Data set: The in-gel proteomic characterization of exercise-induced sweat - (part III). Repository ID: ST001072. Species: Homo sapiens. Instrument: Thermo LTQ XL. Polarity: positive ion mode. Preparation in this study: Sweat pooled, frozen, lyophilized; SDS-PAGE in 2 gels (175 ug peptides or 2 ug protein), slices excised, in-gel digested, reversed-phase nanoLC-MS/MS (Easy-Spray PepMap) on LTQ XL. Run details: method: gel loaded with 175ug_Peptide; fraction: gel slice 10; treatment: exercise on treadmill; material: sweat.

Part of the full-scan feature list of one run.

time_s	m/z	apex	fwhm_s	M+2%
841	454.901	6.8e3	99	-
841	844.816	6.3e3	38	-
841	946.802	6.0e3	14	-
841	812.821	4.3e3	16	-
841	749.724	3.6e3	20	-
843	838.778	6.2e3	72	-
843	1166.669	6.0e3	36	-
843	756.801	5.6e3	39	-
843	720.811	5.4e3	23	-
846	860.787	8.1e3	66	-
846	484.852	6.5e3	12	-
846	436.870	5.7e3	39	-
846	875.744	5.7e3	35	-
848	761.759	9.1e3	160	-
848	734.844	7.2e3	27	-
848	959.739	6.6e3	61	-
848	540.814	6.5e3	22	-
848	619.807	6.1e3	203	-
848	1014.720	5.0e3	11	-
850	897.732	6.8e3	46	-
850	911.783	6.6e3	38	-
850	700.824	6.1e3	24	-
850	745.788	6.0e3	57	-
850	781.764	6.0e3	76	-
850	664.853	4.3e3	15	-
850	568.871	4.1e3	18	-
851	832.761	8.2e3	49	-
855	591.806	4.2e3	34	-
855	722.852	4.1e3	21	-
856	517.844	5.8e3	34	-
856	764.762	5.3e3	15	-
856	1150.697	4.9e3	10	-
858	403.852	7.7e3	64	-
858	874.743	7.0e3	66	-
858	738.770	6.0e3	26	-
858	718.835	5.4e3	30	-
862	553.854	7.3e3	47	-
862	801.783	6.4e3	28	-
862	852.809	6.3e3	16	-
864	696.786	7.0e3	87	-
864	625.783	6.7e3	52	-
864	745.749	5.9e3	33	-
864	587.854	5.2e3	94	-
864	617.810	3.6e3	11	-
865	446.826	5.6e3	14	-
865	676.787	3.8e3	36	-
865	600.864	3.6e3	18	-
867	713.791	3.8e3	26	-
868	984.768	8.0e3	35	-
868	515.891	4.7e3	17	-
868	720.812	4.6e3	22	-
872	421.861	5.6e3	36	-
873	897.734	5.8e3	76	-
873	669.784	5.2e3	43	-
873	819.718	4.3e3	14	-
875	535.849	8.5e3	131	-
875	801.783	7.8e3	62	-
876	582.802	6.4e3	56	-
876	770.778	5.7e3	50	-
876	1020.739	5.5e3	26	-
876	590.853	5.4e3	7	-
876	859.780	4.9e3	69	-
876	665.808	4.2e3	10	-
876	405.831	3.5e3	18	-
878	1092.738	5.4e3	62	-
878	848.735	5.1e3	16	-
878	822.719	4.7e3	28	-
880	600.864	4.7e3	24	-
880	408.919	3.9e3	26	-
882	742.746	5.7e3	75	-
882	606.771	5.5e3	120	-
882	734.844	5.1e3	24	-
882	360.028	4.3e3	6	-
882	602.846	4.0e3	18	-
883	1234.731	5.1e3	22	-
883	1027.693	3.5e3	13	-
883	568.870	3.3e3	11	-
884	374.904	3.9e3	17	-
884	814.763	3.7e3	9	-
886	436.871	5.4e3	22	-
886	452.881	4.5e3	9	-
886	533.809	3.2e3	15	-
887	598.869	5.9e3	28	-
887	1108.711	5.4e3	18	-
887	357.067	5.0e3	86	-
887	859.740	4.1e3	14	-
887	682.859	3.3e3	16	-
889	764.761	6.5e3	62	-
889	569.825	5.7e3	42	-
889	517.844	5.0e3	51	-
889	442.908	4.7e3	39	-
889	763.797	4.6e3	31	-
889	661.823	4.4e3	32	-
889	360.915	4.0e3	31	-
889	942.720	2.8e3	16	-
891	781.763	5.6e3	9	-
891	836.801	3.3e3	28	-
892	540.814	3.4e3	14	-
892	1122.664	2.7e3	17	-
893	724.813	5.8e3	60	-
893	379.856	4.4e3	19	-
893	814.819	4.2e3	27	-
893	360.029	3.8e3	16	-
893	1153.717	3.5e3	23	-
893	442.847	3.5e3	25	-
895	1036.713	5.6e3	15	-
895	614.810	5.3e3	53	-
895	1020.737	5.0e3	20	-
895	727.783	4.4e3	24	-
895	542.811	3.8e3	17	-
895	561.814	2.9e3	13	-
896	844.762	4.6e3	19	-
899	665.808	5.2e3	53	-
899	890.779	4.4e3	15	-
899	649.764	4.2e3	22	-
899	881.720	4.0e3	15	-
899	570.827	3.4e3	22	-
902	819.720	4.4e3	27	-
902	446.826	4.4e3	25	-
902	718.836	3.5e3	20	-
904	778.787	3.4e3	13	-
906	560.811	6.1e3	121	-
906	713.765	4.2e3	13	-
908	697.851	4.7e3	60	-
908	361.026	4.4e3	25	-
908	362.853	3.8e3	21	-
908	421.863	3.0e3	16	-
911	586.876	5.6e3	100	-
911	749.766	3.9e3	20	-
911	693.807	3.7e3	11	-
911	425.900	3.2e3	18	-
911	432.896	3.2e3	12	-
911	356.893	3.0e3	20	-
913	682.858	3.6e3	47	-
914	524.900	4.7e3	37	-
914	630.783	3.6e3	26	-
914	705.800	3.3e3	23	-
915	745.749	4.2e3	45	-
915	767.786	3.9e3	29	-
915	833.765	3.5e3	14	-
919	360.029	6.1e3	60	-
919	845.792	5.8e3	9	-
920	494.849	5.9e3	172	-
920	536.794	4.0e3	27	-
923	617.810	3.8e3	32	-
923	875.747	3.4e3	29	-
928	600.864	4.2e3	50	-
928	756.803	3.2e3	30	-
929	671.764	4.2e3	31	-
929	515.892	2.9e3	31	-
931	738.769	5.0e3	58	-
931	569.824	4.8e3	35	-
931	687.789	3.4e3	19	-
936	681.315	4.2e3	67	-
937	362.854	6.1e3	38	-
937	442.846	3.5e3	23	-
939	745.788	4.1e3	50	-
939	808.745	3.9e3	34	-
942	400.985	5.1e3	22	-
942	764.762	4.5e3	38	-
942	619.807	4.5e3	44	-
942	578.882	4.1e3	36	-
947	634.803	3.9e3	40	-
947	750.763	3.5e3	44	-
948	570.828	4.1e3	51	-
948	452.881	4.1e3	67	-
950	577.899	4.7e3	85	-
950	900.735	3.9e3	21	-
950	567.323	2.4e3	26	-
951	421.004	7.9e3	43	-
951	395.263	4.5e3	100	-
953	556.888	4.0e3	15	-
956	781.764	4.0e3	48	-
956	416.901	3.2e3	22	-
958	1011.680	3.4e3	26	-
961	811.274	4.7e3	66	-
963	801.783	6.1e3	59	-
964	706.842	4.0e3	27	-
967	1521.743	4.8e3	22	-
967	442.847	3.5e3	18	-
967	408.920	2.4e3	20	-
971	748.328	7.2e3	84	-
971	567.833	3.9e3	54	-
971	486.877	2.4e3	18	-
972	502.379	5.4e3	110	-
972	785.324	4.4e3	20	-
972	754.345	3.9e3	77	-
972	900.738	3.8e3	22	-
977	732.363	7.0e3	96	-
977	510.820	2.9e3	13	-
977	582.801	2.6e3	19	-
977	662.815	2.3e3	17	-
980	639.833	6.2e3	49	-
980	539.323	6.0e3	94	-
980	361.026	3.2e3	50	-
980	542.812	3.0e3	11	-
983	587.791	3.8e3	36	-
983	711.385	3.6e3	15	-
985	362.853	3.9e3	30	-
985	561.875	3.6e3	8	-
